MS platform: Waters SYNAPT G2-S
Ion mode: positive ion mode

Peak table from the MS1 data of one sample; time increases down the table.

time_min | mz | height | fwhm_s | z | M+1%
7.33 | 179.059 | 5.2e2 | 6 | - | -
7.33 | 172.109 | 2.8e2 | 4 | - | -
7.34 | 92.960 | 2.0e2 | 7 | - | -
7.35 | 613.358 | 5.5e2 | 3 | - | -
7.35 | 139.069 | 2.0e2 | 4 | - | -
7.35 | 231.117 | 4.0e2 | 5 | - | -
7.35 | 213.041 | 3.6e2 | 6 | - | -
7.35 | 171.095 | 3.1e2 | 4 | - | -
7.36 | 413.273 | 3.4e2 | 6 | - | -
7.36 | 99.963 | 3.3e2 | 3 | - | -
7.36 | 89.064 | 1.7e2 | 3 | - | -
7.36 | 235.166 | 1.4e2 | 2 | - | -
7.37 | 184.108 | 7.3e2 | 6 | - | -
7.37 | 591.377 | 5.8e2 | 6 | - | -
7.37 | 127.973 | 5.5e2 | 4 | - | -
7.37 | 280.096 | 4.3e2 | 10 | - | -
7.37 | 122.055 | 3.4e2 | 6 | - | -
7.37 | 143.954 | 2.5e2 | 8 | - | -
7.38 | 145.030 | 3.8e2 | 6 | - | -
7.38 | 140.990 | 2.3e2 | 7 | - | -
7.40 | 140.063 | 4.1e2 | 9 | - | -
7.40 | 97.984 | 3.8e2 | 4 | - | -
7.40 | 192.156 | 3.8e2 | 7 | - | -
7.40 | 130.001 | 2.7e2 | 5 | - | -
7.41 | 172.128 | 2.9e2 | 7 | - | -
7.41 | 460.286 | 4.7e2 | 6 | - | -
7.41 | 191.936 | 4.0e2 | 2 | - | -
7.41 | 902.357 | 2.2e2 | 4 | - | -
7.42 | 216.125 | 3.6e2 | 12 | - | -
7.42 | 116.969 | 6.1e2 | 20 | - | -
7.43 | 1028.404 | 3.7e2 | 4 | - | -
7.43 | 731.297 | 2.9e2 | 9 | - | -
7.43 | 635.400 | 3.6e2 | 3 | - | -
7.44 | 318.197 | 7.1e2 | 4 | - | -
7.44 | 239.089 | 6.9e2 | 3 | - | -
7.44 | 144.977 | 3.2e2 | 2 | - | -
7.45 | 945.380 | 4.9e2 | 5 | - | -
7.45 | 657.389 | 3.5e2 | 3 | - | -
7.46 | 271.150 | 4.8e2 | 6 | - | -
7.46 | 280.095 | 3.2e2 | 3 | - | -
